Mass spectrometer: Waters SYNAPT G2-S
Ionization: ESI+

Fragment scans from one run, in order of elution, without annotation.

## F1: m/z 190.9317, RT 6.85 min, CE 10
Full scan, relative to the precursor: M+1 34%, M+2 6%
over 50%: 94.9761. 4 to 15%: 68.9737,95.0154,113.8699,122.0737,149.0525,162.0643,176.1017,182.9564.

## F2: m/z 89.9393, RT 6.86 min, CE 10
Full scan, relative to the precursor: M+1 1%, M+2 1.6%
over 50%: 83.4490. 4 to 15%: 52.6683,74.5409,79.1255.

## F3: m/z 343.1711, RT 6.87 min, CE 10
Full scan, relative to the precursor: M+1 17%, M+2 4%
over 50%: 297.1646,343.1662. 15 to 50%: 134.1404,165.0670,169.1362. 4 to 15%: 83.0365,156.8868,170.0213,231.0352,237.9288,299.9227,305.8635,327.6549.

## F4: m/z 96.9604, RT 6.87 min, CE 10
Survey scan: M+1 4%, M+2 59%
over 50%: 50.9256,59.1412,67.5185,76.2713,80.8900,83.0187,92.5583.

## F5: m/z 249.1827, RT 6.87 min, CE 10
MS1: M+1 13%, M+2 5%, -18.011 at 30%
over 50%: 131.8412,149.9045. 15 to 50%: 167.9135,190.9288,190.9335. 4 to 15%: 131.1763,167.9192,190.9401,249.1865.

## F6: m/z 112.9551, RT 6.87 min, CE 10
over 50%: 55.0962. 15 to 50%: 55.1756,62.5165,72.8516,74.8832,110.4518.

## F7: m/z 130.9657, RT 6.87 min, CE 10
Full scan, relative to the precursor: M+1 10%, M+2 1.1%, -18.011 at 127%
over 50%: 97.6700. 4 to 15%: 92.5513,101.4410,102.1278,109.0572,115.4100,120.9483,127.6185.

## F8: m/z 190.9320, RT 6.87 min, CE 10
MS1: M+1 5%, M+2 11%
over 50%: 168.8033. 15 to 50%: 108.0524. 4 to 15%: 126.0605,161.8300.

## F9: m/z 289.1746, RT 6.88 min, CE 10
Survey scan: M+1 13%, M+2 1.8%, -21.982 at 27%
over 50%: 234.9189,289.1703. 15 to 50%: 100.9914,199.8655.

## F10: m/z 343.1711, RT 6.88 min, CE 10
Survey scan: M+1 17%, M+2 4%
over 50%: 343.1720. 4 to 15%: 71.0011,148.9365,223.7507,246.9906,250.2087,277.9055,288.0487,298.1731,300.1615,335.1799.

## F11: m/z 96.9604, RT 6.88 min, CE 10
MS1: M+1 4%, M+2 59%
over 50%: 59.5124,90.2340,93.0562.

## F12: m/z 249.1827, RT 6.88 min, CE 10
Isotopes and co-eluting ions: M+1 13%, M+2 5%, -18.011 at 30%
over 50%: 121.0284,132.0721,134.9062,147.9089,151.9120,190.9315,191.1036,247.0860,249.1858.

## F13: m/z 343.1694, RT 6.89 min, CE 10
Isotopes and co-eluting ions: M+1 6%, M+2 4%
over 50%: 262.8440,343.1744. 15 to 50%: 89.9577,133.9827,145.0153,170.9661,233.1425,233.2517,318.8126,321.8488,340.0818.

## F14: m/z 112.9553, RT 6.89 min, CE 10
over 50%: 74.9626,96.0735,98.9853.

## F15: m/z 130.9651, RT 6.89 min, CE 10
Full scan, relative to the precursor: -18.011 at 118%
over 50%: 69.8960,92.6981,107.4972,112.9552,119.2465.

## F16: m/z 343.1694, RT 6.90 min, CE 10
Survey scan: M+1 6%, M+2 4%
over 50%: 128.8721,155.9871,277.7533,289.1290. 15 to 50%: 66.9219,111.1162,136.9231,179.8452,187.8633,211.1402,290.8745.

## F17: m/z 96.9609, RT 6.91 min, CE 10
over 50%: 54.8644,64.7295,70.0890,78.6705,82.4929,88.6992,90.7188.

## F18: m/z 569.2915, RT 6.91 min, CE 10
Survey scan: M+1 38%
over 50%: 147.0780,251.1642,288.1637,466.2841,499.2185,569.2994. 15 to 50%: 53.0361,71.0371,105.9462,112.1178,119.9338,225.0580,302.0984,333.9756,378.4375,391.7688,509.0208,518.0259.

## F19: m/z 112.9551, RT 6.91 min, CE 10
over 50%: 58.7243,74.0804. 15 to 50%: 50.8777,51.9572,61.4236,74.4262.

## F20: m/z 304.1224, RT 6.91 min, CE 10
over 50%: 112.8600,157.1322,231.1133,232.1106,265.8640.

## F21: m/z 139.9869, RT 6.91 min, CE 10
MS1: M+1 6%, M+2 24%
over 50%: 96.0673,98.9636,136.1442. 15 to 50%: 67.0728.

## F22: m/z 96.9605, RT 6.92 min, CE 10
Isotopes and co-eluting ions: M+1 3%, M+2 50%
over 50%: 83.4521. 4 to 15%: 82.9978,84.2359,89.7237.

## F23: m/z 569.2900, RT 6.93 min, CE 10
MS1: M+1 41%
over 50%: 203.1307. 15 to 50%: 89.8599,89.8856,228.8387,251.1605,264.1656,279.1537,294.1788,321.2386,342.1761,453.2618,509.9656. 4 to 15%: 122.1039,128.0001,253.1662,258.3094,298.0077,314.2417.

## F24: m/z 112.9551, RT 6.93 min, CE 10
over 50%: 105.7594.

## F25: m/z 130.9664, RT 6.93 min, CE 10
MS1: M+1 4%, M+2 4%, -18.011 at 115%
over 50%: 59.7402,67.4395. 15 to 50%: 87.3634,114.2528,123.1314,128.8456.

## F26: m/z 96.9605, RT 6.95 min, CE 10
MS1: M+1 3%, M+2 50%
over 50%: 70.1706,79.7586,82.3829,92.5510,94.2572.

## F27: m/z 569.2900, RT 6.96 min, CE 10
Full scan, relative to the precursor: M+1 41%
over 50%: 275.1590,299.0713,500.2115. 15 to 50%: 69.8901,97.8576,151.1463,159.9534,472.8153,564.2996.

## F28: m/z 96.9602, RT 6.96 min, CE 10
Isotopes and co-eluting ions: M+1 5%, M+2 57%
over 50%: 62.2732,69.3754.

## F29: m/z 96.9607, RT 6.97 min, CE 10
over 50%: 60.8972.

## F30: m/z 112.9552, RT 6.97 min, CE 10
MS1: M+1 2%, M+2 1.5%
over 50%: 76.3483,79.1054. 15 to 50%: 72.9356,80.1135.

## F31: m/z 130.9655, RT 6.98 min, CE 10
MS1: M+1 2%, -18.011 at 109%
over 50%: 68.7415,69.8130,72.5864,75.5675,75.5789,84.4004,89.8504.

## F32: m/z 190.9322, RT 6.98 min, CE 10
over 50%: 185.2890. 15 to 50%: 138.0505. 4 to 15%: 50.1125,52.2931,144.2585,149.1420.

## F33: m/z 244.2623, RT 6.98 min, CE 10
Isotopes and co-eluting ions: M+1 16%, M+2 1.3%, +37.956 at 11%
over 50%: 147.9094,166.9690,207.0323,244.2602. 15 to 50%: 60.9754,64.0885,72.9106,163.8823,178.9017.

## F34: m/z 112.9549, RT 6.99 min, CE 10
over 50%: 57.1590,62.7322,79.6370,89.1681,94.7972,103.5852,107.5683.

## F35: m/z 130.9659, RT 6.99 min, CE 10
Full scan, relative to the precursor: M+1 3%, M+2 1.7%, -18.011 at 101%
over 50%: 64.5125,84.5299,100.0664.

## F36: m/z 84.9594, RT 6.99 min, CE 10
over 50%: 56.1752,70.0413,73.4198,80.0177.

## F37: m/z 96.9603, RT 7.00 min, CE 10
over 50%: 50.0204. 4 to 15%: 52.6358,54.4621,69.9756,75.8299,92.4248,92.4357.

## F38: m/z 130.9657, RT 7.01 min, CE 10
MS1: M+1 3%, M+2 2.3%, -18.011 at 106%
over 50%: 76.0527,89.9371,92.0353.

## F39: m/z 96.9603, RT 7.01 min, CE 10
over 50%: 62.2149,63.5769,74.6829,80.6955,84.3603.

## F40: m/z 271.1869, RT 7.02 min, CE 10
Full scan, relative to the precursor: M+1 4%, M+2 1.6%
over 50%: 271.1849. 4 to 15%: 51.8987,79.0894,129.8863,256.8183.

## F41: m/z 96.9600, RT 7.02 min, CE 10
over 50%: 81.1592. 15 to 50%: 69.0418.

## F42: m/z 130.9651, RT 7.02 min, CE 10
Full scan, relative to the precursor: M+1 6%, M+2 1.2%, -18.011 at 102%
over 50%: 62.3775. 4 to 15%: 55.3071,98.9610.

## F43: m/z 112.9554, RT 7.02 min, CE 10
over 50%: 57.1474,71.1542,99.0409,109.5393.

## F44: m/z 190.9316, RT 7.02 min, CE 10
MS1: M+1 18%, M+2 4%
over 50%: 82.7944. 4 to 15%: 65.9830,82.8317.

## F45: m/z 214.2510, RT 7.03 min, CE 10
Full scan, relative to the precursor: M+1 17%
over 50%: 214.2502. 15 to 50%: 134.9515,138.1302. 4 to 15%: 68.9673,114.0239.

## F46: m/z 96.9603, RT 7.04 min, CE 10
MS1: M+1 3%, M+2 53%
over 50%: 50.4170,50.8226,62.6723,71.2011,77.2597,83.7951.

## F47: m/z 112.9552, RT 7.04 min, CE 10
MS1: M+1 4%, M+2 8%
over 50%: 63.2940,94.8973.

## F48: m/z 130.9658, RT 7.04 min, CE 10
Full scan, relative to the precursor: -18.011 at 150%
over 50%: 77.4919,98.9609,115.9677. 15 to 50%: 65.3137,66.4249,66.8118,68.3565,69.6395,108.3462.

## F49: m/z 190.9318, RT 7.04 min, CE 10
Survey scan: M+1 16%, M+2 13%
over 50%: 64.1998,68.5135,149.0246. 15 to 50%: 187.6672.

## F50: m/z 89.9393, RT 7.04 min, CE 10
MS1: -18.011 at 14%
over 50%: 57.4270,68.8576,74.4199.

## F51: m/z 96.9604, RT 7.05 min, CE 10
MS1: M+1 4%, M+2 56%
over 50%: 53.9961,68.9137,70.8393,78.2254,91.7936.

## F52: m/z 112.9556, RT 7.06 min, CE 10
over 50%: 72.1884,74.0797,103.2641,109.0618.

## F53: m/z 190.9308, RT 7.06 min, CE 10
over 50%: 89.9396,111.9365,113.1110,144.0407,187.8508.

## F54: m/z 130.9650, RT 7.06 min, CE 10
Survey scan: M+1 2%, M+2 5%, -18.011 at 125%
over 50%: 50.8671,51.6888,54.6609,85.5484,91.0538,97.8251,98.9614,100.7175,105.6596,125.6156.

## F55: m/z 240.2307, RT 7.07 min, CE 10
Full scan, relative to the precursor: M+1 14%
over 50%: 240.2294. 15 to 50%: 76.9865,83.1131,109.1023,113.9594,115.0620,145.9653,158.8970,179.9332,190.8134,213.0549.

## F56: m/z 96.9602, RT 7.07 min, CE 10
over 50%: 51.6878,61.6007,93.6263.

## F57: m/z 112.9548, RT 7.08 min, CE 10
over 50%: 59.1050,59.5959,62.2939,70.3151,97.1724.

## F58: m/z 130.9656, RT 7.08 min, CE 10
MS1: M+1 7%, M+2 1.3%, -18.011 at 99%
over 50%: 62.8748,66.6700,114.2103,122.5121.

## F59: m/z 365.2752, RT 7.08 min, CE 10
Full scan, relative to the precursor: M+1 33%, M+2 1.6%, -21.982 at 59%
over 50%: 253.0688,259.2044,262.2115,304.6949,307.2799,308.2687,320.1494,365.2734. 15 to 50%: 166.8053,307.2688.

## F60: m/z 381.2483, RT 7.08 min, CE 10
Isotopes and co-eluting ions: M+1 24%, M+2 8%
over 50%: 218.0694. 15 to 50%: 78.8982,80.0001,162.9050,292.2179,381.2487.
